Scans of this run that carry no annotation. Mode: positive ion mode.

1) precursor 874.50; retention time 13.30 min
445.2328 100
446.2438 36
472.3098 25
851.5176 29
853.4963 32
854.4047 27
856.3315 22
857.4567 23
861.0449 22
864.4174 29

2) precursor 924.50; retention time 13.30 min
204.0862 63
366.1393 82
657.2413 78
900.7396 72
906.2578 61
909.3749 73
916.5109 65
917.3076 62
917.5144 71
920.4890 100

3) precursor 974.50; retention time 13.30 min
138.0552 56
204.0886 76
274.0943 57
366.1446 91
657.2348 72
955.6852 59
959.0077 55
961.5804 100
963.5890 59
970.7507 53

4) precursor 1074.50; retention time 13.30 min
366.1434 58
657.2321 74
1050.7734 52
1051.8853 50
1052.0968 100
1052.4857 47
1053.5366 44
1056.5232 45
1059.9005 42
1069.8036 44

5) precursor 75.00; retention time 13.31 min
53.0005 13
53.0392 5
55.0504 14
56.0549 5
59.0477 100
60.0791 6
61.0337 13
67.0518 5
69.0415 9

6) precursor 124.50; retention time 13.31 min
58.0637 42
59.0486 40
65.0380 36
70.0644 19
72.0790 20
77.0394 19
93.0581 20
108.0648 15
109.1020 18
118.0874 100

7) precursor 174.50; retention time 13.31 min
84.9601 61
91.0558 52
135.0467 60
149.0244 100
151.0887 45
157.0925 53
160.0865 52
163.0400 50
163.1213 69
169.0811 46

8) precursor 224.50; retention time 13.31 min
55.0539 35
67.0542 40
81.0689 41
95.0868 76
109.1028 38
149.0242 100
175.1493 99
193.1573 98
205.1584 64
211.1718 45

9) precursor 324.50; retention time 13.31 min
112.8925 69
159.0791 43
179.1047 54
203.1063 100
226.2201 49
313.1759 90
315.1951 44
316.2434 75
318.2751 60
320.2903 44

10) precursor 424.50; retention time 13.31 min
307.2454 25
335.2444 26
353.2501 99
354.2548 35
355.2624 29
371.2632 43
389.2693 53
407.2798 46
414.3003 100
415.3061 30

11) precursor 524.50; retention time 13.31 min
281.0497 100
282.0493 28
464.2795 71
500.2959 33
502.2529 30
503.1037 35
504.2703 46
519.1411 27
521.1371 32
522.2657 32

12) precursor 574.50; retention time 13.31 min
551.2181 46
558.0927 52
560.2416 99
561.2310 42
562.2696 52
564.3291 48
565.2415 44
569.3004 60
570.2290 100
571.2881 65

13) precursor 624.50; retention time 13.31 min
221.0854 17
281.0484 32
355.0676 85
356.0655 20
357.0705 18
610.1788 100
611.1804 70
612.1836 42
613.1973 22
614.1731 16

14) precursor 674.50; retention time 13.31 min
341.0172 51
429.0974 71
430.0974 48
654.4044 40
657.2415 74
663.4034 40
666.2926 100
667.3011 37
669.3555 90
671.3551 54

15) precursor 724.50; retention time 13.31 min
184.0724 29
445.2429 31
703.5644 100
704.5610 32
704.9846 35
709.2929 30
710.4358 28
712.3655 27
721.5301 28
722.4617 35

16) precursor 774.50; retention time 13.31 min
369.1454 47
429.2599 59
445.2389 76
754.4037 63
758.2242 92
759.2160 100
760.2334 83
763.4544 49
764.5440 62
769.4124 49

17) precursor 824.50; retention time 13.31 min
407.2749 54
429.2650 98
445.2398 76
774.3874 54
804.4504 62
805.2646 87
806.5104 73
808.5678 100
809.9713 60
813.4990 58

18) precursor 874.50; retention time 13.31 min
445.2371 100
446.2423 33
488.2787 25
680.4102 22
851.5106 36
852.5089 25
856.5198 30
857.9554 26
858.4906 26
874.5092 22

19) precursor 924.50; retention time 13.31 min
204.0876 39
366.1393 72
657.2278 60
694.3785 36
891.2429 40
910.5767 38
912.1879 48
912.7689 37
917.5228 100
924.4980 39

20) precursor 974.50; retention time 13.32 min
204.0862 52
366.1372 90
657.2408 100
768.3123 54
951.4843 64
952.4615 70
952.8284 52
964.2924 76
968.2383 50
972.3926 60

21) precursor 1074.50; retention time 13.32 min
204.0894 76
366.1398 100
657.2292 88
1052.1104 81
1052.5303 75
1057.8713 79
1061.4633 68
1065.5385 82
1068.7740 64
1072.7081 67

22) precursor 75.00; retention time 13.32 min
53.0001 18
53.0395 9
56.0472 4
59.0503 100
60.0541 5
60.0822 13
61.0273 10
69.0456 17
72.0441 8

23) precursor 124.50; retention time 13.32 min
58.0661 55
59.0498 28
59.0731 14
65.0392 19
73.0645 16
108.0826 11
114.0935 18
118.0876 100
119.0878 16
121.0304 20

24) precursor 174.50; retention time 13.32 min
84.9614 45
93.0656 39
105.0715 41
115.0583 55
133.0652 40
134.0956 46
135.0454 100
149.0237 91
159.0766 58
162.1116 40

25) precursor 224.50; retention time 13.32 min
55.0538 42
67.0527 49
81.0690 42
95.0840 85
109.0996 54
149.0220 87
175.1471 100
193.1584 70
205.1566 70
211.1684 38

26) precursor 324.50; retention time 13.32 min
112.8971 55
179.1068 54
203.1078 50
271.2037 47
295.2322 40
313.1789 100
317.1200 45
317.2105 38
318.2745 65
320.2968 65

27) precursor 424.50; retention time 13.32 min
335.2420 16
353.2496 96
354.2524 21
355.2623 19
371.2573 39
389.2660 60
401.1581 16
407.2794 53
414.3021 100
415.3037 36

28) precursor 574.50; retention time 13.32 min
551.2737 60
552.2632 38
555.3923 60
557.1295 50
558.1258 58
560.2463 100
561.2709 96
564.1816 52
565.2313 48
567.2740 36

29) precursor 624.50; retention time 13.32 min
221.0869 27
266.9992 15
281.0539 17
355.0732 72
356.0708 32
610.1875 100
611.1923 74
612.1852 51
613.1861 26
614.1943 19

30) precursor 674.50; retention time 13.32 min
341.0230 52
429.0856 100
657.2361 91
657.3488 87
658.2327 51
661.3128 85
666.2812 66
667.2824 95
668.2929 55
670.2720 48

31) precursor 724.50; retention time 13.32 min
184.0737 54
576.2094 41
701.2623 36
701.3609 59
703.5663 100
704.5814 44
705.1196 41
712.3538 41
718.3752 48
720.4935 40

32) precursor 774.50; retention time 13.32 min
429.2498 54
445.2372 89
472.5768 39
758.2178 100
759.2058 59
759.4388 38
760.2178 87
761.3118 49
762.3887 38
764.5322 82

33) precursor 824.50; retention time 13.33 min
429.2601 81
802.3016 50
805.2789 55
807.2415 48
809.0004 100
809.4729 55
811.3594 48
818.3940 53
822.4959 63
822.5767 56

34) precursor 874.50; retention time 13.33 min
445.2376 100
657.2496 30
840.4635 31
852.4938 31
854.4065 42
855.2443 41
857.7802 40
858.1171 42
859.4514 34
860.0557 33

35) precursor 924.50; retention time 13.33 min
366.1380 54
657.2308 49
904.4890 55
909.9050 47
910.7759 51
911.9608 50
913.4641 78
914.5374 47
915.3887 57
917.5468 100

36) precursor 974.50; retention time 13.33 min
204.0847 73
366.1376 76
657.2308 100
696.3802 48
879.4503 52
957.4628 53
962.4757 94
970.8575 53
971.2952 47
972.5104 49

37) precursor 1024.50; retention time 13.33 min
366.1400 82
657.2378 77
1001.2479 66
1005.5861 100
1008.5021 44
1008.8813 64
1009.7665 47
1011.5632 58
1014.1368 46
1021.9329 49

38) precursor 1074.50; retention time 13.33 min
204.0884 76
366.1380 100
657.2349 74
1052.0881 64
1054.2889 99
1056.5138 58
1058.2379 60
1058.4545 58
1059.9163 70
1064.6624 66

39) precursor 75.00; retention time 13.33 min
53.0017 19
59.0482 100
60.0486 7
60.0807 7
61.0337 12
69.0444 14
70.0618 6
71.9518 5
72.0795 5

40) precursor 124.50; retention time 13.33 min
58.0647 66
59.0492 40
59.0723 34
65.0380 26
73.0642 20
91.0520 19
106.0630 15
118.0862 100
121.0301 26
122.0945 23

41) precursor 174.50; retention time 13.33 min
59.0493 36
84.9591 41
93.0616 42
135.0440 58
149.0220 100
150.0264 42
151.1137 35
163.0416 63
163.1236 45
170.0969 42

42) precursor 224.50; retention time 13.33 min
55.0537 47
67.0536 61
81.0685 65
95.0841 100
109.1001 58
149.0213 95
175.1474 98
193.1578 80
205.1585 56
211.1683 43

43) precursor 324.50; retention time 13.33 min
112.8972 49
179.1069 49
203.1094 48
299.2069 69
307.1616 58
311.1995 44
313.1874 100
315.2068 89
317.1193 49
318.2826 53

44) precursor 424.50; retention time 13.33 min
307.2409 17
335.2351 21
339.2653 16
353.2471 100
354.2535 17
371.2574 28
389.2646 58
407.2773 57
414.2975 97
415.2996 25

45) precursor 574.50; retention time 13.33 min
551.2808 59
553.3348 59
555.2383 44
557.3325 60
559.2348 44
560.2340 91
561.2432 49
565.2363 47
569.3106 100
571.1872 47

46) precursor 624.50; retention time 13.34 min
221.0830 17
266.9971 14
281.0528 15
355.0714 67
356.0721 22
357.0685 14
610.1852 100
611.1880 70
612.1835 52
613.1855 24

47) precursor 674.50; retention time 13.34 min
366.1386 52
429.0925 79
655.3973 55
657.2368 100
661.3180 63
666.2822 63
668.2835 66
669.3517 58
671.3415 86
672.3806 53

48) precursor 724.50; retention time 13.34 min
184.0733 97
468.5706 41
701.3810 43
703.2520 46
703.5788 100
704.1982 51
715.3556 87
716.4070 85
720.3782 41
720.5119 78

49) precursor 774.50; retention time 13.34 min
281.0524 34
399.1597 29
445.2404 60
503.1164 30
758.2193 79
759.2234 100
760.2065 65
760.5797 39
761.1899 30
768.4753 30

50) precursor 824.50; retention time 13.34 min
429.2596 96
445.2392 49
804.3032 68
805.1003 63
805.2950 50
808.5544 50
809.4482 68
809.5642 72
814.4085 100
820.4557 48

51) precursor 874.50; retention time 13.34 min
366.1406 49
445.2401 100
851.4998 56
851.5474 50
854.3933 46
857.5234 46
858.2655 42
859.5009 41
867.7579 35
870.4500 36

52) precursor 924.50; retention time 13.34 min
366.1407 99
657.2346 100
902.5450 75
904.9003 69
906.2556 69
911.7247 72
913.4747 65
917.5363 94
919.9977 63
920.5186 90

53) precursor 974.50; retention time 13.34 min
204.0870 100
366.1454 97
657.2410 71
918.1711 56
955.4996 54
960.5164 61
970.3810 50
972.0865 51
972.4742 51
972.9371 80

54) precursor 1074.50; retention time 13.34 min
204.0878 39
366.1433 100
657.2394 63
1051.7319 41
1052.0972 56
1052.3170 36
1059.5032 67
1066.5591 39
1068.1404 35
1069.7054 43

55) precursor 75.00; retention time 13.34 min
53.0020 15
59.0496 100
61.0277 6
65.0379 11
69.0438 12
72.0790 5

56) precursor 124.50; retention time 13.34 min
58.0641 58
59.0485 34
59.0715 17
60.0476 14
65.0385 18
72.0808 14
73.0638 21
91.0538 12
118.0847 100
121.0264 23

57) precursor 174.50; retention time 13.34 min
84.9582 26
93.0682 25
107.0498 24
112.8943 28
133.0649 30
135.0423 46
149.0236 100
153.0705 30
162.1094 36
163.0389 27

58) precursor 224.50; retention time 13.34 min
67.0543 51
81.0702 52
95.0854 74
109.1004 36
133.1017 36
149.0234 62
175.1465 100
193.1609 61
205.1564 62
211.1709 51

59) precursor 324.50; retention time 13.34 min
131.0868 34
179.1102 35
203.1077 45
253.1954 53
299.2035 100
313.1817 51
315.1950 30
317.2133 59
318.2809 41
320.2949 45

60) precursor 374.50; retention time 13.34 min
135.0818 42
149.0232 25
179.1074 100
180.1093 16
223.1330 56
353.2439 19
355.1316 12
355.2677 17
357.2024 17
369.1459 19

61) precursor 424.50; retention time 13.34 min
243.1392 23
335.2409 37
353.2498 100
354.2527 29
355.2683 22
371.2557 42
389.2701 60
407.2797 42
414.3018 100
415.3081 29

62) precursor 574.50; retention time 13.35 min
355.0606 52
552.2687 73
553.2716 57
560.2480 58
563.3576 58
564.3660 66
565.2202 88
569.2867 55
570.2938 80
571.2319 100

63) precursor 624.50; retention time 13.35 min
355.0692 72
356.0696 28
357.0675 24
605.2303 19
609.2448 19
610.1821 100
611.1856 62
612.1815 63
613.1848 20
613.3091 18

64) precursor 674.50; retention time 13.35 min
221.0871 36
341.0197 39
356.0688 37
429.0919 100
430.0916 63
657.2546 43
665.3521 33
666.2732 33
668.2756 33
669.3229 35

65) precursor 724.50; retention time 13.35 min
184.0742 78
383.1991 46
701.2867 51
701.3946 86
702.0838 48
703.5628 100
704.1454 48
704.6127 49
714.3802 52
720.5350 57

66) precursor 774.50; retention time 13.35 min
445.2330 59
758.2231 100
759.2197 52
759.3378 44
760.2315 50
760.5728 44
761.2427 40
763.4714 46
768.3716 68
770.4754 58

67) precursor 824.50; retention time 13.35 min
429.2581 84
782.0112 64
803.3208 73
804.2578 71
805.2661 84
807.9114 68
808.5707 68
816.4384 73
817.3986 100
822.4702 63

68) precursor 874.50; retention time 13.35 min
445.2322 100
844.3840 31
847.3723 33
851.5174 33
852.9955 35
854.4217 31
854.6138 41
855.7097 33
857.4974 39
859.3912 43

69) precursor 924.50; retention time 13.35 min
204.0870 70
366.1351 100
657.2344 81
903.6989 42
909.2063 45
910.8237 45
913.5134 53
917.5286 66
920.9580 46
921.4692 58

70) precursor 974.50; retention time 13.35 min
204.0866 47
274.0951 50
366.1402 100
657.2313 91
945.8937 38
950.3971 45
956.4213 55
961.2009 39
967.3842 39
971.5232 44

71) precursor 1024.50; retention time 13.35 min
204.0869 54
274.0924 57
366.1370 99
657.2437 100
1006.7864 69
1008.7938 43
1009.6385 64
1012.3461 53
1017.4432 76
1020.7983 54

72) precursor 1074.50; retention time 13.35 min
366.1456 100
657.2375 93
1052.2855 82
1052.7146 82
1053.2977 74
1055.2719 84
1055.7312 90
1057.0951 75
1060.6113 70
1066.7426 70

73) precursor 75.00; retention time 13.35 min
51.0215 9
53.0028 10
58.0687 8
59.0479 100
60.0518 13
60.0792 8
61.0334 25
69.0432 11
70.0667 5
72.0822 6

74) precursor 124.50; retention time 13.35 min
58.0642 93
59.0483 38
59.0711 29
65.0374 29
72.0797 24
73.0635 18
77.0380 15
114.0884 17
118.0853 100
121.0266 19

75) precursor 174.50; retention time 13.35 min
55.0555 43
73.0630 42
92.0523 42
105.0712 50
135.0441 53
135.1021 41
149.0224 100
155.0882 39
159.0820 46
170.0952 48

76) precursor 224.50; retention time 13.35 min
67.0545 58
81.0709 42
95.0859 74
109.1024 48
133.1039 48
149.0247 83
175.1487 100
193.1600 60
205.1594 97
211.1707 46

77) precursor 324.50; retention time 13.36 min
112.8965 59
114.8936 41
131.0858 58
203.1079 36
253.1971 68
299.1992 94
313.1873 67
317.2122 100
318.2812 51
320.2951 65

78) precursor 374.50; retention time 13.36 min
135.0795 33
149.0224 26
179.1064 100
180.1124 17
223.1338 63
353.2377 16
355.2567 15
357.2039 24
369.1462 15
369.2021 24

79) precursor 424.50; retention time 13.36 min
307.2446 15
335.2375 14
353.2491 70
354.2490 22
371.2592 29
373.2746 19
389.2693 42
407.2731 50
414.3018 100
415.3010 30

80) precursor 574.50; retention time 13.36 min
112.8929 32
221.0820 56
551.2993 37
553.2693 58
555.2996 45
557.2959 37
560.2280 60
565.2333 56
566.2603 45
569.2827 100

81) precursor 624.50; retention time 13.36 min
221.0846 19
281.0508 23
355.0713 77
356.0722 16
610.1800 100
611.1809 58
612.1870 49
613.1808 21
613.2994 17
614.1850 17

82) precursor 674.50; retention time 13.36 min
221.0828 34
341.0218 47
355.0699 29
429.0902 100
430.0957 29
431.0963 45
659.4447 48
663.1046 29
668.3514 46
670.3099 47

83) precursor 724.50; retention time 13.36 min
184.0752 48
701.3704 44
703.5718 100
708.3719 44
715.2273 38
715.4023 40
717.4586 29
720.4946 29
721.5410 34
722.4606 37

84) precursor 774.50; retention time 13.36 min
445.2369 81
446.2471 66
755.4351 72
756.5179 77
758.2173 83
759.2163 100
761.2229 63
761.4222 75
761.5275 69
768.4869 69

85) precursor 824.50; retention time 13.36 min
729.3585 46
802.3326 65
805.2651 100
808.5723 80
809.4714 51
809.5946 51
810.5037 49
816.4739 53
817.4628 63
820.4247 63

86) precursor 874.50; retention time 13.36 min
366.1421 50
445.2467 61
657.2502 48
846.0760 53
851.4751 100
851.5511 59
858.4407 72
860.2017 55
862.8024 53
867.4620 61

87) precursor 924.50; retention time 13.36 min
366.1439 100
657.2540 89
692.3851 60
815.4149 69
909.0776 74
910.7456 74
916.2216 55
916.4462 88
917.5500 94
922.0372 75

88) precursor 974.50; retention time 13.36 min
204.0870 58
274.0933 53
366.1427 97
657.2300 100
904.1969 57
955.5182 83
960.2680 55
961.5791 57
968.8903 65
971.4108 55

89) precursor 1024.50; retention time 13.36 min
204.0852 61
366.1347 89
657.2327 100
1000.5187 60
1002.5571 93
1004.7779 73
1006.6738 65
1008.6448 60
1012.9644 60
1015.4699 59

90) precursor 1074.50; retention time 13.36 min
204.0842 74
366.1360 100
657.2337 75
1050.6421 64
1051.3353 74
1054.1036 64
1055.2977 88
1060.2667 68
1060.4962 69
1069.7677 61

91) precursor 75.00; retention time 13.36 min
53.0014 11
53.0378 8
58.8680 4
59.0493 100
60.0531 10
60.0775 10
61.0402 12
69.0449 21
72.0777 6

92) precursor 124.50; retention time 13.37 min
58.0636 100
59.0482 34
59.0716 25
65.0380 34
72.0805 13
73.0633 26
91.0528 25
117.0829 36
118.0849 86
121.0276 15

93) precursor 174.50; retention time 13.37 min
73.0657 51
77.0387 50
79.0563 46
84.9606 45
93.0620 58
135.0452 80
149.0245 100
156.0866 41
163.0409 48
171.1514 56

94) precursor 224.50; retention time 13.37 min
55.0553 27
67.0547 37
81.0704 33
95.0862 61
109.1025 39
133.1014 28
149.0232 60
175.1487 100
193.1591 74
211.1721 50

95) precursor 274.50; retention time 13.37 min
121.0281 5
149.0246 100
150.0266 13
205.0888 6
250.1794 5
266.1529 14

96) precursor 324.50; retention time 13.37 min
112.8953 23
131.0839 26
171.1175 22
253.1966 61
254.1971 19
299.1994 100
300.2044 23
317.2066 70
318.2724 30
320.2908 45

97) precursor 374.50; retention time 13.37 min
135.0809 32
149.0238 23
179.1062 100
223.1318 61
355.0727 20
355.2637 16
357.2068 51
367.1897 14
371.1566 23
372.1546 12

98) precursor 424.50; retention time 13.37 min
307.2397 21
353.2472 65
354.2495 35
355.2587 22
371.2555 34
389.2676 47
401.1575 18
407.2818 42
414.2995 100
415.3078 27

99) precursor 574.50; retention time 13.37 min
551.2632 57
553.2219 39
553.2775 43
555.3121 74
559.3720 66
560.2423 100
563.3369 49
564.3302 39
569.2838 100
571.3335 50

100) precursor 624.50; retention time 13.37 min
221.0869 22
281.0540 14
355.0692 90
356.0735 18
357.0701 17
606.3370 18
610.1839 100
611.1817 68
612.1834 45
613.1770 24

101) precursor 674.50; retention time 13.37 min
341.0170 64
355.0685 96
429.0869 100
431.0911 78
654.3551 60
657.2404 81
664.3733 65
666.2861 91
669.3199 89
670.3498 66

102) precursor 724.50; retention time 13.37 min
184.0709 100
683.4943 41
703.5837 65
704.5807 40
710.4031 38
713.3314 70
715.2106 34
715.4229 38
716.0386 34
721.5135 38

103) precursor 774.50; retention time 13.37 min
429.2619 66
445.2326 100
752.3292 59
757.3622 68
758.2206 97
759.2201 65
760.2340 81
761.4664 65
761.5739 80
764.5190 75

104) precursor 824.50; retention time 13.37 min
159.0917 80
429.2580 97
468.5677 96
660.3796 93
804.3715 85
805.2705 96
806.2648 96
809.4319 92
810.4319 100
810.6279 77

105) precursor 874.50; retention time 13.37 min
445.2437 59
766.4045 65
815.5015 65
851.5161 60
852.6173 63
854.9468 60
858.9873 66
867.2205 94
870.4197 58
871.4512 100

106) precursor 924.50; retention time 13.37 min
657.2452 100
905.2261 56
906.5215 61
908.2477 57
909.1379 56
909.9235 65
910.2141 73
912.8961 59
913.3785 75
917.5453 59

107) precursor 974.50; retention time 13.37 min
204.0878 63
274.0901 41
366.1395 100
622.5090 37
657.2307 62
915.4434 43
950.7661 40
961.5700 48
969.5986 40
972.5748 56

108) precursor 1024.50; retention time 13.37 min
204.0850 47
366.1385 82
657.2291 100
854.3966 64
1002.8517 45
1006.5933 68
1007.4546 51
1010.1973 47
1016.0102 54
1022.1151 44

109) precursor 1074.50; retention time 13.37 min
204.0843 62
366.1409 53
657.2338 100
658.2383 52
1051.1703 45
1051.8865 46
1052.5551 44
1052.6865 45
1056.2712 53
1059.3132 50

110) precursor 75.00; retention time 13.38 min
51.0240 9
53.0042 23
53.0377 9
59.0501 100
60.0821 7
61.0331 10
65.0408 6
69.0450 8
70.0651 6
72.0811 10

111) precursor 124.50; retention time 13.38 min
58.0663 67
59.0496 36
59.0726 31
65.0395 33
69.0725 14
70.0653 19
73.0644 15
93.0466 17
118.0876 100
121.0297 18

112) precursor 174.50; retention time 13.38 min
84.9591 34
91.0555 44
93.0622 41
105.0704 28
107.0886 27
133.1002 29
135.0437 49
149.0250 100
163.0403 47
164.1382 27

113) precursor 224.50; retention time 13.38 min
55.0541 36
67.0541 45
81.0693 47
95.0849 83
109.0998 36
149.0210 63
175.1478 100
193.1602 65
205.1586 49
211.1699 46

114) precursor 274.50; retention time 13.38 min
121.0271 5
149.0216 100
150.0263 10
205.0855 6
250.1800 6
251.1804 5
256.2993 4
266.1476 11
267.1559 4

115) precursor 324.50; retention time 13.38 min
112.8934 19
131.0846 37
197.1311 18
253.1924 56
299.1964 100
313.1775 19
317.2108 48
318.2791 21
319.1702 19
320.2952 29

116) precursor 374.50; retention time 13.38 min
135.0804 34
149.0218 26
179.1061 100
180.1084 13
223.1333 54
357.2008 42
367.1928 14
369.1484 19
369.2089 14
371.1648 16

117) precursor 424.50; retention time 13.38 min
112.8959 20
307.2446 24
353.2479 65
354.2530 21
371.2596 23
389.2682 28
401.1609 22
407.2815 55
414.2986 100
415.3068 27

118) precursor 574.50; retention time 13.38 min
221.0777 48
338.6844 38
527.2290 37
552.2505 35
553.2572 66
559.2618 40
561.2440 46
562.3171 66
569.2891 100
571.2589 51

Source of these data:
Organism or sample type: Homo sapiens
MS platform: TripleTOF 5600+
Study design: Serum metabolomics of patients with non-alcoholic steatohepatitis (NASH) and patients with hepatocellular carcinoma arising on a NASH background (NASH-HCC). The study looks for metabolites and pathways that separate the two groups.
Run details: method: SWATH positive mode; clinical group: NASH without carcinoma; material: serum
Data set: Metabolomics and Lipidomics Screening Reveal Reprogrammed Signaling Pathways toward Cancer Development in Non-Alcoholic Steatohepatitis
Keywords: NASH, HCC, Cancer, Metabolomics
